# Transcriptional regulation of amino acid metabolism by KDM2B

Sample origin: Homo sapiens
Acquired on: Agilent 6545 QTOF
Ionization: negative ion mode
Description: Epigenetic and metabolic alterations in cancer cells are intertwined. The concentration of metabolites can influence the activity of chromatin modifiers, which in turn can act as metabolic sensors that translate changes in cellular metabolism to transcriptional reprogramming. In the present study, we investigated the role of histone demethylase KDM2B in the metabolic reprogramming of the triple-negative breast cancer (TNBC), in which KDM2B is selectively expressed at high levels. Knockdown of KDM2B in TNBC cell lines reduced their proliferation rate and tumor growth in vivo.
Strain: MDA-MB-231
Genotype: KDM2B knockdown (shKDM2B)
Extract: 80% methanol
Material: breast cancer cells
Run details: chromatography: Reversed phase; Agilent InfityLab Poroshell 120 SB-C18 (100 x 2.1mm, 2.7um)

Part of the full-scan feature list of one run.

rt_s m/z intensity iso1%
579 241.0105 3.0e5 -
579 209.0037 1.5e5 -
579 189.1125 5.9e4 -
579 361.1504 4.7e4 19
579 157.0497 4.7e4 -
580 164.9263 9.8e4 -
580 211.0973 5.1e4 -
581 438.1343 7.2e4 20
581 866.3567 4.1e4 87
581 738.3213 4.1e4 100
582 142.9895 4.4e4 -
582 243.1234 1.3e5 13
582 257.1397 6.8e4 21
582 265.0106 5.4e4 -
582 329.0072 4.1e4 -
583 477.2725 2.3e5 27
584 281.0054 4.3e4 -
584 294.9827 3.9e4 -
584 594.3146 3.7e4 24
585 511.1330 1.1e5 32
585 333.0184 1.1e5 -
585 356.2563 9.5e4 19
585 641.3303 5.9e4 71
585 285.0173 5.1e4 -
585 188.9973 4.1e4 -
586 891.4646 1.0e5 89
586 914.4700 5.2e4 114
586 516.3043 4.4e4 24
587 563.7303 1.8e5 68
587 408.1242 5.4e4 -
587 188.0390 3.8e4 -
587 376.2240 3.7e4 17
588 256.1556 7.6e4 -
588 107.0144 4.7e4 -
589 245.1396 4.4e4 -
591 255.1141 1.9e5 -
591 195.0309 8.4e4 -
591 281.0457 4.4e4 -
592 229.1077 4.7e4 -
592 359.1356 3.7e4 -
592 299.0165 5.9e4 -
592 345.0385 3.6e4 -
593 213.1127 5.2e4 -
594 231.1233 2.1e5 -
594 336.1928 6.6e4 19
595 145.0860 2.3e5 -
595 415.2352 4.0e4 22
596 297.0365 4.0e4 -
597 766.4054 6.0e4 84
597 125.0958 6.3e4 -
597 361.1506 5.9e4 -
597 281.0055 4.9e4 -
599 355.0205 1.7e5 -
599 379.0040 4.0e4 -
599 387.0103 3.8e4 -
599 379.1430 5.5e4 -
599 257.0059 4.2e4 -
600 279.0074 2.1e5 -
600 825.9201 9.4e4 90
600 315.1446 5.2e4 -
600 377.0440 3.7e4 -
601 371.0594 1.1e5 23
601 331.0230 6.9e4 -
602 411.0082 9.3e4 21
602 265.0324 6.7e4 -
602 269.0419 6.4e4 -
602 451.0231 5.2e4 -
602 281.0055 4.6e4 -
602 245.1392 4.2e4 -
602 421.0373 3.7e5 22
602 237.0766 1.8e5 -
602 375.0295 1.1e5 25
602 483.0081 5.6e4 -
602 724.1320 5.4e4 53
602 210.9989 5.1e4 -
602 498.9795 5.1e4 26
603 752.1629 3.7e4 44
603 434.0832 6.2e4 -
604 466.1659 1.3e5 20
604 379.0035 4.2e4 -
604 437.0079 3.8e4 -
604 423.0302 3.6e4 -
605 331.0021 6.0e4 -
605 310.0017 4.0e4 -
605 498.3303 3.7e4 22
605 682.8914 3.7e4 53
606 245.0017 1.3e5 -
606 345.0387 3.9e4 -
607 185.0812 3.7e4 -
608 203.1281 8.1e4 -
608 443.2874 4.8e4 18
609 803.8421 1.1e5 83
609 259.1185 6.5e4 -
610 522.1010 5.5e4 -
610 476.0930 2.6e5 22
610 490.0877 2.5e5 23
610 301.0116 1.1e5 -
610 909.2292 4.4e4 54
610 405.0006 4.0e4 -
610 508.0318 4.0e4 -
610 255.0262 1.6e5 9
610 257.0458 1.1e5 -
610 376.1340 5.4e4 -
611 319.0028 1.3e5 -
611 390.2397 9.6e4 22
611 253.0102 8.7e4 -
611 409.0144 3.7e4 -
611 756.4314 4.2e4 50
611 229.1440 3.8e4 -
612 479.1672 5.9e4 19
612 448.1557 5.9e4 27
613 243.0060 4.0e4 -
614 243.1234 1.9e5 14
614 461.1666 5.0e4 18
614 194.0451 3.4e5 -
615 257.1397 1.8e5 15
615 285.0169 5.7e4 -
615 299.1501 4.2e4 20
615 452.1499 3.8e4 24
616 429.0204 3.8e4 -
617 245.1032 4.1e4 -
618 331.0231 6.9e4 -
619 502.2894 4.8e4 25
620 349.0132 9.4e4 -
620 448.1549 5.8e4 25
621 379.0406 4.0e4 -
622 267.0906 2.0e5 13
622 268.9853 1.0e5 10
623 1080.5182 4.2e4 81
626 229.1077 7.3e4 -
626 202.0185 4.7e4 -
627 281.0452 4.3e4 -
627 361.1504 3.7e4 19
628 245.1032 2.3e5 -
628 315.0280 8.2e4 15
628 331.0230 6.3e4 -
629 201.1126 9.5e4 -
630 787.4138 1.8e5 101
630 792.4273 1.1e5 74
631 321.0177 1.1e5 -
631 409.0139 3.7e4 -
632 375.1663 1.8e5 21
633 509.2774 4.1e4 30
633 459.0114 3.8e4 -
633 99.0073 3.6e4 -
634 287.0323 1.1e5 -
634 384.9942 6.7e4 -
634 447.0114 3.8e4 -
635 297.0167 4.4e4 -
636 365.0248 1.1e5 -
637 273.0168 2.9e5 -
637 258.1713 1.0e5 -
639 102.9554 1.3e5 -
639 281.0056 5.5e4 -
639 257.1397 1.2e5 -
639 157.0147 4.7e4 -
641 511.1329 1.2e5 31
641 680.3178 1.1e5 88
641 677.3450 4.0e4 77
641 880.9239 1.9e5 113
641 229.1441 1.6e5 -
642 377.0440 3.9e4 -
643 289.0114 6.4e4 -
644 207.0038 4.3e4 -
644 377.0249 3.7e4 -
644 475.1827 1.1e5 19
644 154.9915 4.5e4 -
646 255.0697 1.6e5 16
647 735.8677 8.4e4 74
648 429.0379 4.4e4 -
648 206.9881 4.0e4 -
648 381.0189 1.1e5 -
648 360.2390 6.9e4 26
648 459.0112 4.2e4 -
649 285.0172 6.6e4 -
649 265.9949 4.5e4 -
649 365.1176 3.1e5 20
650 339.0086 1.7e5 -
650 229.0534 1.6e5 -
651 257.1396 1.0e5 16
651 716.3619 8.8e4 41
651 236.0411 7.0e4 -
651 259.1189 4.6e4 -
652 353.0240 8.2e4 -
652 202.0185 5.7e4 -
653 941.4404 4.6e4 37
653 477.0375 4.5e4 -
653 862.4763 3.6e4 95
654 238.9949 2.1e5 -
654 267.0065 6.4e4 -
654 207.0291 3.8e4 -
654 333.0185 1.4e5 -
654 723.4289 1.2e5 36
654 281.0047 5.4e4 -
654 356.0236 4.3e4 -
655 300.9916 1.1e5 -
655 259.1550 6.0e4 19
655 375.1657 5.8e4 -
655 993.1445 3.9e4 -
655 99.0073 4.8e4 -
